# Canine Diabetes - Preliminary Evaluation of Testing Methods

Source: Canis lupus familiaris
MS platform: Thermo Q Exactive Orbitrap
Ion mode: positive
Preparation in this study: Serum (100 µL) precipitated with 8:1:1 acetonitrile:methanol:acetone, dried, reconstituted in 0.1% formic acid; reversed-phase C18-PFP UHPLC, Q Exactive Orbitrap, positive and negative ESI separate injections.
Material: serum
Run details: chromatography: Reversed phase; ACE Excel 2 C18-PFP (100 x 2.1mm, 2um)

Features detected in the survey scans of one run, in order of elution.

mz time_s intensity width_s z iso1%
251.0767 413 1.1e6 2 1 11
273.0586 413 6.6e5 2 1 12
137.0455 413 4.1e5 2 - -
231.0749 413 2.1e5 2 2 23
210.1119 413 2.2e5 11 1 12
111.0437 415 4.2e5 3 1 6
129.0547 415 3.3e5 3 - -
82.0221 415 3.3e5 37 - -
230.1381 415 3.2e5 2 1 10
212.2059 415 4.1e5 11 1 6
229.0690 416 7.1e5 2 1 8
207.0871 416 6.2e5 3 1 9
183.0988 417 4.9e5 2 1 10
143.1064 417 3.8e5 3 1 9
141.8065 417 2.1e5 12 - -
231.1333 418 2.6e5 2 1 14
160.0965 420 2.2e5 2 - -
178.1222 421 4.3e5 10 - -
263.0841 421 2.4e5 2 1 14
134.0443 421 1.9e5 2 - -
183.0623 422 1.7e5 2 - -
312.1293 422 6.8e5 2 1 14
129.0548 422 2.9e5 2 - -
334.1112 422 1.6e5 2 - -
134.0361 423 4.9e5 2 - -
111.0435 423 2.0e5 3 - -
82.0221 423 3.8e5 8 - -
208.1327 423 1.7e5 4 1 15
284.2059 424 7.3e5 2 1 14
139.0514 424 2.1e5 2 - -
89.5067 424 8.9e5 22 - -
136.0728 424 2.5e5 3 - -
182.0800 424 2.2e5 4 - -
214.1431 424 4.7e5 2 1 12
210.0755 425 4.2e5 2 1 12
244.1536 425 4.4e5 2 1 14
113.0595 425 7.7e5 3 1 5
126.0386 425 3.1e5 2 - -
142.0860 426 4.6e5 2 1 8
140.5517 426 4.2e5 2 - -
82.0221 426 3.7e5 3 - -
91.5237 426 1.6e5 57 - -
116.0163 427 2.2e5 2 - -
70.0124 427 1.2e6 224 - -
194.0784 427 1.9e5 2 - -
172.0963 427 1.8e5 2 - -
230.1381 428 5.3e5 2 1 12
161.0627 428 3.2e5 2 1 9
178.0893 428 3.1e5 2 1 10
79.0178 428 6.3e5 28 - -
261.1437 430 8.5e5 2 1 12
82.0221 431 4.0e5 4 - -
236.0945 431 3.1e5 2 1 13
231.1697 431 2.0e5 2 1 15
134.0962 432 1.1e6 2 - -
102.0067 432 1.6e5 11 - -
145.0349 432 1.3e6 206 - -
247.1282 432 4.6e5 2 1 13
97.5144 432 3.0e5 227 - -
185.1280 433 1.6e5 3 - -
203.0908 434 1.9e5 2 - -
181.0830 434 3.1e5 2 - -
83.5169 435 1.7e5 4 - -
155.0699 436 3.2e5 3 - -
339.1290 436 2.4e5 2 1 13
192.0685 436 1.7e5 2 - -
158.1172 437 4.7e5 2 1 11
100.0288 437 3.3e5 84 - -
89.5067 438 1.0e6 21 - -
130.5088 438 1.7e5 60 - -
77.9985 438 1.7e5 19 - -
91.5237 438 1.6e5 10 - -
244.1536 438 7.0e5 2 1 14
82.0221 438 4.7e5 10 - -
83.5169 438 1.7e5 4 - -
102.0609 438 1.7e5 19 - -
127.0388 439 3.5e5 2 - -
88.0757 439 2.4e5 3 - -
283.1743 439 1.2e6 2 1 14
328.2321 439 3.7e5 2 1 18
161.0644 439 3.7e5 2 2 15
223.0936 440 1.8e5 2 - -
83.5169 441 1.7e5 4 - -
192.1378 441 5.5e5 4 1 12
88.0756 441 2.4e5 5 - -
232.1537 442 6.0e5 2 1 12
175.0473 442 2.2e5 2 - -
91.0242 442 2.6e5 82 - -
225.1092 442 1.7e5 15 - -
77.9985 444 1.6e5 7 - -
258.1692 445 4.1e5 2 1 16
83.5168 445 1.8e5 2 - -
188.1276 445 2.6e5 2 - -
240.0318 446 3.9e5 2 1 14
224.0675 446 1.2e6 2 1 15
232.1537 446 1.2e6 2 1 11
144.0806 446 2.5e5 2 - -
184.0750 446 2.0e5 2 - -
314.1800 447 1.7e5 2 - -
172.1328 447 1.7e5 2 - -
223.1070 447 2.1e5 2 - -
307.9768 447 1.9e5 2 - -
136.1118 448 3.9e5 3 1 12
152.0359 449 6.3e5 2 2 17
102.0605 449 1.8e5 3 - -
140.5280 449 1.8e5 2 - -
82.0221 449 4.6e5 10 - -
132.0806 449 2.1e5 5 - -
179.0676 449 1.7e5 2 - -
90.5066 449 1.6e5 3 - -
146.0597 450 2.0e5 2 1 16
83.5168 450 2.0e5 7 - -
197.1279 451 3.2e5 2 1 10
166.1434 451 2.0e5 9 - -
243.1822 452 2.6e5 5 2 28
413.1405 452 1.8e5 2 1 17
349.1822 452 1.1e6 2 1 17
327.2002 452 8.6e5 2 1 16
372.2581 452 2.3e5 2 1 18
183.0773 452 1.8e5 2 - -
82.0221 453 5.0e5 3 - -
188.1276 453 2.6e5 2 1 13
89.5066 453 1.1e6 9 - -
110.5217 453 6.6e5 61 - -
230.1492 453 1.7e5 2 - -
294.1359 454 1.9e5 2 1 16
117.0908 454 2.1e5 9 - -
259.1432 454 1.9e5 2 1 17
136.1118 454 1.7e5 3 - -
210.1483 454 4.9e5 2 1 14
155.0699 454 2.8e5 2 1 5
131.1065 454 2.4e5 9 - -
194.1746 454 2.4e5 10 - -
146.0597 454 4.5e5 2 1 9
173.0297 455 5.5e5 203 - -
102.0606 455 1.9e5 8 - -
135.0620 455 1.8e5 8 - -
88.0756 456 2.7e5 16 - -
103.0365 456 1.7e5 22 - -
73.0648 456 2.2e5 9 - -
183.1125 456 1.7e5 2 - -
111.5218 456 1.7e5 38 - -
169.0855 456 2.2e5 2 1 12
147.0305 457 1.8e5 234 - -
90.5067 457 1.7e5 3 - -
102.0064 457 2.1e5 9 - -
83.5168 457 1.9e5 2 - -
74.0600 457 2.6e5 47 - -
285.0933 457 1.8e5 1 - -
168.0157 457 3.3e5 221 - -
74.0230 457 2.3e5 1 - -
129.0907 458 5.7e5 3 1 8
360.2009 458 2.6e5 2 - -
164.5610 458 2.3e5 2 - -
134.0929 458 2.8e5 2 - -
224.0703 458 2.2e5 2 - -
117.0564 458 7.8e5 2 - -
79.0178 458 7.6e5 5 - -
162.1099 458 5.4e5 2 1 8
190.0838 458 4.5e5 2 - -
151.5441 458 3.8e5 2 2 11
163.0945 458 2.2e5 2 - -
292.0671 458 2.1e5 2 - -
147.0991 458 1.7e5 2 - -
108.5363 458 1.7e5 3 - -
447.1321 458 1.6e5 2 - -
132.0810 458 1.1e6 2 1 14
412.2047 458 9.8e5 2 1 33
163.0519 458 8.0e5 2 2 15
289.0489 458 7.2e5 2 - -
144.0805 458 5.9e5 2 - -
243.0528 458 5.6e5 2 - -
143.0723 458 4.9e5 2 1 11
142.5389 458 2.5e5 2 - -
132.0766 458 2.0e5 2 - -
160.0755 458 8.5e5 2 - -
118.0649 458 6.5e5 2 - -
74.0235 458 5.3e5 2 - -
221.0922 458 4.7e5 2 1 23
170.0600 458 3.2e5 2 - -
249.0599 458 2.0e5 2 - -
157.0757 458 1.8e5 2 - -
153.0537 458 1.7e5 2 - -
111.5406 459 9.2e5 4 - -
115.0532 459 3.2e5 2 - -
84.9594 459 2.7e5 111 - -
217.0961 459 4.6e5 2 - -
113.0353 459 2.5e5 4 - -
363.1613 459 1.8e5 1 - -
120.0442 459 4.9e5 2 - -
83.5167 459 1.9e5 1 - -
101.5276 459 1.6e5 2 - -
138.0547 459 6.6e5 2 1 11
215.1247 459 3.4e5 6 - -
358.2056 459 1.9e5 2 - -
314.0865 459 1.7e5 2 - -
90.5067 460 1.8e5 2 - -
125.0595 460 1.6e5 24 - -
82.0221 460 5.0e5 6 - -
249.0894 460 2.3e5 2 - -
83.5168 460 1.8e5 2 - -
82.0221 461 5.0e5 1 - -
124.0755 461 2.8e5 2 - -
226.1043 461 3.2e5 2 1 12
264.1416 462 2.2e5 2 1 16
371.2265 462 5.5e5 2 1 16
261.1224 462 2.8e5 2 1 18
393.2083 462 7.3e5 2 1 17
82.0220 462 4.6e5 1 - -
102.0624 462 1.7e5 2 - -
89.5066 463 1.1e6 10 - -
90.5067 463 1.6e5 1 - -
243.1821 463 3.8e5 6 2 29
82.0221 464 5.1e5 6 - -
90.5066 464 1.7e5 1 - -
92.5222 464 5.6e5 214 - -
83.5168 464 1.9e5 4 - -
111.1166 464 3.4e5 2 1 9
88.0756 465 2.5e5 4 - -
295.1280 465 7.7e5 2 1 16
83.5168 466 2.0e5 2 - -
226.1043 466 2.4e5 2 - -
95.0438 468 1.9e5 17 - -
89.5066 468 1.1e6 1 - -
158.0960 469 6.7e5 3 1 15
221.1692 469 1.6e5 7 - -
130.1588 469 1.3e6 3 1 8
132.1016 469 2.0e5 3 - -
88.0756 469 2.6e5 3 - -
175.1073 469 2.3e5 2 - -
90.5067 470 1.6e5 2 - -
79.0178 470 4.4e5 4 - -
82.0221 470 5.1e5 2 - -
83.5168 470 1.8e5 3 - -
244.1536 471 5.4e5 2 1 15
437.2346 471 4.5e5 2 1 20
415.2527 471 3.2e5 2 1 22
141.0438 471 1.9e5 2 - -
216.1013 471 3.3e5 2 1 24
82.0221 472 5.1e5 2 - -
267.1195 472 2.6e5 2 1 16
169.0855 472 2.5e5 3 1 11
209.0780 472 2.5e5 2 - -
160.0965 473 4.2e5 2 1 8
190.1433 473 3.1e5 2 - -
204.0651 473 2.5e5 2 1 16
102.0062 473 2.2e5 21 - -
114.0912 473 3.9e5 3 1 11
180.0697 473 1.3e6 2 2 15
89.5066 473 1.1e6 5 - -
140.5517 473 2.3e5 2 - -
168.5618 473 1.9e5 2 - -
82.0220 473 5.5e5 2 - -
90.5067 473 1.7e5 4 - -
83.5168 475 2.2e5 3 - -
102.0624 475 2.0e5 1 - -
88.0756 475 2.6e5 8 - -
199.9870 475 8.1e5 295 - -
208.0598 475 2.9e5 2 1 10
90.5068 476 1.8e5 3 - -
245.1852 476 1.7e5 2 1 13
83.5168 476 2.0e5 1 - -
216.1377 476 9.0e5 2 1 18
171.9925 477 6.5e5 236 - -
82.0221 477 5.4e5 3 - -
95.0438 477 2.2e5 7 - -
265.1175 477 1.7e5 2 1 19
89.5066 478 1.2e6 4 - -
199.1436 478 1.6e5 2 - -
90.5067 478 1.7e5 2 - -
247.1434 478 3.7e5 2 1 15
267.1196 478 2.4e5 2 1 15
83.5168 478 2.1e5 3 - -
82.0221 479 5.2e5 2 - -
305.0944 479 3.7e5 2 1 17
476.3057 479 1.2e6 2 1 25
263.1019 479 4.3e5 2 1 15
481.2610 479 3.1e5 2 1 20
459.2793 479 2.3e5 2 1 25
377.1446 479 1.9e5 2 1 30
102.0607 480 2.4e5 23 - -
83.5168 480 2.0e5 2 - -
89.5066 480 1.3e6 6 - -
79.0178 480 3.8e5 1 - -
102.0070 480 2.3e5 7 - -
130.5088 480 1.8e5 98 - -
246.1693 480 1.2e6 2 1 12
90.5067 480 1.9e5 2 - -
136.1118 480 3.1e5 2 1 11
79.0178 481 3.8e5 1 - -
82.0221 481 5.3e5 2 - -
155.1175 481 5.2e5 2 1 8
267.1196 481 2.0e5 2 1 17
79.0178 482 3.3e5 2 - -
229.0994 482 1.8e5 2 - -
278.1378 482 2.5e5 2 1 19
197.0781 482 1.9e5 2 - -
83.5169 483 2.2e5 3 - -
102.0059 483 2.4e5 15 - -
132.1016 483 2.3e5 6 - -
128.1067 483 6.8e5 2 1 8
147.5595 483 3.9e5 2 - -
156.1016 483 3.2e5 2 1 10
149.0230 484 3.9e5 4 1 11
167.0327 484 2.1e5 3 - -
144.0203 484 1.7e5 3 - -
82.0221 484 5.5e5 3 - -
79.0178 484 3.8e5 2 - -
89.5066 484 1.2e6 3 - -
227.0784 484 1.8e5 2 - -
88.0757 485 2.5e5 3 - -
90.5067 485 1.8e5 3 - -
275.1382 485 1.1e6 2 1 17
278.1572 485 2.8e5 2 1 26
83.5169 486 1.9e5 3 - -
160.0965 486 9.5e5 2 1 7
140.5518 486 4.5e5 2 - -
114.0912 486 3.9e5 3 1 9
79.0178 486 3.7e5 2 - -
161.0651 486 2.5e5 2 2 17
149.5571 486 1.6e5 2 - -
520.3320 486 8.1e5 2 1 23
525.2872 486 1.9e5 2 1 30
236.1308 486 1.0e6 2 1 13
77.9985 486 1.6e5 20 - -
146.0929 486 4.8e5 2 1 7
316.2109 487 1.9e5 2 - -
79.0178 487 4.0e5 6 - -
171.0912 487 3.0e5 2 1 18
169.0756 487 2.2e5 2 - -
97.9913 487 5.2e5 226 - -
329.1561 487 2.6e5 3 1 19
224.1639 487 2.3e5 2 1 16
89.5066 488 1.2e6 1 - -
82.0221 488 5.0e5 2 - -
83.5168 488 2.2e5 3 - -
89.5066 488 1.2e6 1 - -
442.2652 488 1.9e5 2 1 26
90.5066 489 1.8e5 2 - -
82.0221 489 5.4e5 2 - -
166.0860 489 2.6e5 3 1 11
95.0438 489 2.1e5 10 - -
99.0138 489 2.8e5 45 - -
249.2426 490 3.6e5 25 - -
88.0756 490 2.6e5 5 - -
263.1138 490 1.7e5 2 3 49
82.0220 491 5.5e5 1 - -
82.0221 491 5.8e5 2 - -
276.1256 491 1.8e5 2 - -
248.2213 492 1.8e5 2 - -
308.1153 492 1.8e5 3 - -
267.1195 492 2.7e5 2 1 14
90.5067 492 2.1e5 2 - -
564.3578 492 5.2e5 2 1 27
89.5066 493 1.2e6 3 - -
234.0576 493 3.4e5 2 1 15
295.1501 493 2.0e5 2 1 21
79.0178 493 3.7e5 1 - -
211.0937 493 2.0e5 2 - -
102.0629 493 1.9e5 2 - -
90.5065 494 1.9e5 1 - -
83.5168 494 2.1e5 3 - -
156.1016 494 1.1e6 2 1 8
188.1276 494 7.4e5 2 1 10
170.1171 494 7.1e5 2 1 10
86.0963 494 2.9e5 2 - -
156.5648 494 2.7e5 2 2 13
210.1095 494 2.7e5 2 - -
269.1352 494 2.5e5 2 1 14
132.1016 494 1.1e6 2 1 7
168.0727 494 7.3e5 2 2 16
79.0178 494 3.6e5 1 - -
148.0613 494 2.5e5 2 - -
224.1638 494 2.2e5 2 1 15
196.0941 494 1.7e5 2 - -
249.4934 494 2.7e5 24 - -
120.0554 495 1.6e5 2 - -
263.1380 495 1.7e5 2 - -
90.5066 495 1.7e5 3 - -
88.0756 496 2.7e5 5 - -
141.0907 496 5.0e5 3 1 9
123.0801 496 2.1e5 3 - -
159.1012 496 1.7e5 2 - -
194.0807 497 9.6e5 2 - -
157.5439 497 2.9e5 2 2 14
91.5237 497 1.6e5 110 - -
90.5067 497 1.8e5 2 - -
83.5168 497 2.1e5 2 - -
82.0221 498 5.6e5 7 - -
608.3841 498 3.3e5 2 1 29
263.1050 499 1.6e5 2 - -
88.0756 499 2.6e5 3 - -
334.1387 499 1.8e5 2 1 26
320.1516 500 5.5e5 2 1 15
192.1013 500 2.2e5 2 1 12
82.0220 500 5.5e5 1 - -
102.0068 500 2.7e5 16 - -
83.5168 500 2.5e5 2 - -
79.0178 500 3.6e5 7 - -
271.1144 500 4.1e5 2 1 13
